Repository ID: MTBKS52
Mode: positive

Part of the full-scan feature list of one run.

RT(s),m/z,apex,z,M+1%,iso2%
244,1715.432,4.6e1,-,-,-
244,452.224,2.9e1,-,-,-
245,1520.279,5.3e1,1,129,-
245,1296.207,5.3e1,-,-,-
245,566.540,5.2e1,-,-,-
245,1467.369,2.1e1,-,-,-
245,1069.116,9.2e1,-,-,-
245,437.989,8.3e1,-,-,-
245,699.112,5.6e1,-,-,-
245,1407.186,4.7e1,-,-,-
246,434.015,7.2e1,-,-,-
246,566.364,6.7e1,-,-,-
246,612.157,5.4e1,-,-,-
246,588.133,6.0e1,-,-,-
247,151.037,5.9e1,-,-,-
247,1035.227,4.4e1,-,-,-
248,471.086,6.3e1,-,-,-
248,447.090,4.4e1,-,-,-
248,375.124,2.2e1,-,-,-
249,603.110,4.1e1,-,-,-
249,691.651,2.0e1,-,-,-
249,619.069,5.2e1,-,-,-
250,1182.223,8.1e1,1,110,64
250,1693.461,6.6e1,1,115,-
250,618.067,6.1e1,-,-,-
250,664.069,5.1e1,-,-,-
250,592.107,3.9e1,-,-,-
250,567.340,5.8e1,-,-,-
250,569.171,4.8e1,-,-,-
250,593.131,4.2e1,-,-,-
250,1185.234,3.9e1,-,-,-
250,564.656,3.4e1,-,-,-
250,330.544,2.7e1,-,-,-
250,659.101,2.2e1,-,-,-
251,303.141,9.3e1,-,-,-
251,551.139,7.1e1,-,-,-
251,665.081,2.8e1,-,-,-
251,155.071,2.1e1,-,-,-
252,181.049,7.9e1,-,-,-
252,337.054,2.0e1,-,-,-
252,141.962,2.3e1,-,-,-
253,603.103,2.5e1,-,-,-
253,177.053,2.1e1,-,-,-
253,757.218,5.2e1,-,-,-
254,141.957,2.5e1,-,-,-
255,235.628,3.7e1,-,-,-
255,168.068,3.0e1,-,-,-
256,331.164,2.7e1,-,-,-
257,738.073,2.4e1,-,-,-
257,595.740,6.4e1,-,-,-
257,1837.399,6.1e1,1,83,53
257,594.156,4.9e1,-,-,-
257,435.123,3.3e1,-,-,-
257,594.504,3.0e1,-,-,-
257,614.141,2.4e1,-,-,-
258,599.189,8.7e1,-,-,-
258,633.118,4.7e1,-,-,-
258,317.060,6.6e1,-,-,-
258,479.117,4.2e1,-,-,-
259,577.154,4.4e1,-,-,-
260,279.169,5.6e1,-,-,-
261,535.146,5.3e1,-,-,-
262,742.210,3.7e1,-,-,-
262,608.953,3.4e1,3,78,-
263,1182.210,3.0e1,-,-,-
263,1567.305,7.0e1,-,-,-
263,105.033,3.8e1,-,-,-
263,664.080,3.3e1,-,-,-
263,406.053,3.2e1,-,-,-
263,147.044,2.7e1,-,-,-
263,1535.368,2.7e1,-,-,-
263,799.148,2.2e1,-,-,-
263,398.065,2.1e1,-,-,-
264,771.200,7.0e1,-,-,-
264,813.111,3.0e1,-,-,-
264,345.154,3.5e1,-,-,-
265,840.119,4.4e1,-,-,-
265,1412.373,8.1e1,-,-,-
265,801.183,7.8e1,-,-,-
265,624.132,5.4e1,-,-,-
265,1465.309,5.1e1,-,-,-
265,1464.285,4.8e1,-,-,-
265,1303.246,4.0e1,-,-,-
265,1433.350,3.7e1,-,-,-
265,842.129,3.1e1,-,-,-
266,679.087,9.6e1,-,-,-
266,681.145,8.0e1,-,-,-
266,802.184,6.5e1,-,-,-
266,786.185,5.9e1,-,-,-
266,1271.315,4.8e1,-,-,-
266,1302.272,4.8e1,-,-,-
266,663.122,2.4e1,-,-,-
267,580.176,3.3e1,-,-,-
267,177.055,2.2e1,-,-,-
267,804.762,2.1e1,-,-,-
268,557.136,2.9e1,-,-,-
268,796.903,2.2e1,-,-,-
268,737.080,6.9e1,-,-,-
268,155.036,2.0e1,-,-,-
269,611.157,8.6e1,-,-,-
269,737.403,4.7e1,-,-,-
269,736.735,5.6e1,1,40,-
269,581.155,3.2e1,-,-,-
270,594.147,2.7e1,-,-,-
270,359.222,2.1e1,-,-,-
271,405.121,5.6e1,-,-,-
271,802.204,4.4e1,-,-,-
271,567.178,8.2e1,-,-,-
271,777.088,3.9e1,-,-,-
271,186.957,2.7e1,-,-,-
271,655.136,2.6e1,-,-,-
271,331.082,2.3e1,-,-,-
272,332.218,7.3e1,-,-,-
272,705.119,5.3e1,-,-,-
272,778.078,2.8e1,-,-,-
272,668.126,1.9e1,-,-,-
273,851.251,3.5e1,-,-,-
273,689.200,3.2e1,-,-,-
273,637.188,2.0e1,-,-,-
273,435.122,3.7e1,-,-,-
273,711.183,3.2e1,-,-,-
274,113.963,4.4e1,-,-,-
274,609.185,7.0e1,-,-,-
274,423.123,4.3e1,-,-,-
276,143.118,2.0e1,-,-,-
277,581.154,7.9e1,-,-,-
277,363.139,2.9e1,-,-,-
278,481.233,3.6e1,-,-,-
278,612.163,2.1e1,-,-,-
279,434.008,2.2e1,-,-,-
280,358.139,8.3e1,-,-,-
280,137.062,4.2e1,-,-,-
281,609.177,8.6e1,-,-,-
281,423.130,3.1e1,-,-,-
281,165.055,8.7e1,-,-,-
281,545.197,4.4e1,-,-,-
281,375.003,2.7e1,-,-,-
282,303.047,8.4e1,-,-,-
282,318.183,3.5e1,-,-,-
282,280.054,2.2e1,-,-,-
282,608.379,2.0e1,-,-,-
283,589.189,4.7e1,-,-,-
283,263.090,3.1e1,-,-,-
283,141.959,2.9e1,-,-,-
284,287.056,3.9e1,-,-,-
284,186.954,2.2e1,-,-,-
284,736.395,2.3e1,-,-,-
285,128.955,4.4e1,-,-,-
285,832.232,3.4e1,-,-,-
285,699.061,2.5e1,-,-,-
286,433.112,6.2e1,1,26,-
286,186.958,2.3e1,-,-,-
288,787.205,3.9e1,-,-,-
290,374.998,5.0e1,-,-,-
290,207.067,4.9e1,-,-,-
290,758.020,4.1e1,3,128,-
290,855.145,5.1e1,-,-,-
290,678.089,2.7e1,-,-,-
290,624.275,2.5e1,-,-,-
291,805.222,8.9e1,-,-,-
291,177.055,7.2e1,1,13,-
291,165.055,3.3e1,-,-,-
291,1625.351,3.2e1,-,-,-
291,1571.421,5.5e1,-,-,-
291,804.960,3.3e1,-,-,-
291,797.141,2.1e1,-,-,-
292,763.178,7.4e1,1,41,-
292,1512.414,3.1e1,-,-,-
292,1727.441,2.1e1,-,-,-
292,330.072,9.0e1,-,-,-
292,1266.349,6.7e1,-,-,-
292,515.114,5.5e1,-,-,-
292,492.126,4.6e1,-,-,-
293,1541.425,7.7e1,1,88,-
293,826.121,4.3e1,1,69,-
293,546.044,3.9e1,-,-,-
293,809.161,2.5e1,-,-,-
293,1566.350,2.3e1,-,-,-
293,1595.342,5.4e1,1,53,-
293,776.466,3.7e1,-,-,-
293,786.194,2.0e1,-,-,-
294,625.175,4.6e1,-,-,-
294,769.198,2.1e1,-,-,-
294,525.134,3.8e1,-,-,-
295,509.128,9.4e1,1,37,-
295,709.106,2.2e1,-,-,-
295,626.307,2.2e1,-,-,-
296,851.250,2.3e1,-,-,-
297,207.064,9.1e1,-,-,-
297,321.060,4.4e1,-,-,-
297,225.076,3.1e1,-,-,-
297,595.159,8.6e1,-,-,-
298,581.154,5.1e1,-,-,-
298,273.165,2.6e1,-,-,-
298,182.190,8.1e1,-,-,-
298,355.122,6.7e1,-,-,-
298,579.166,6.5e1,-,-,-
298,495.129,5.0e1,-,-,-
298,401.153,3.2e1,-,-,-
299,128.953,4.5e1,-,-,-
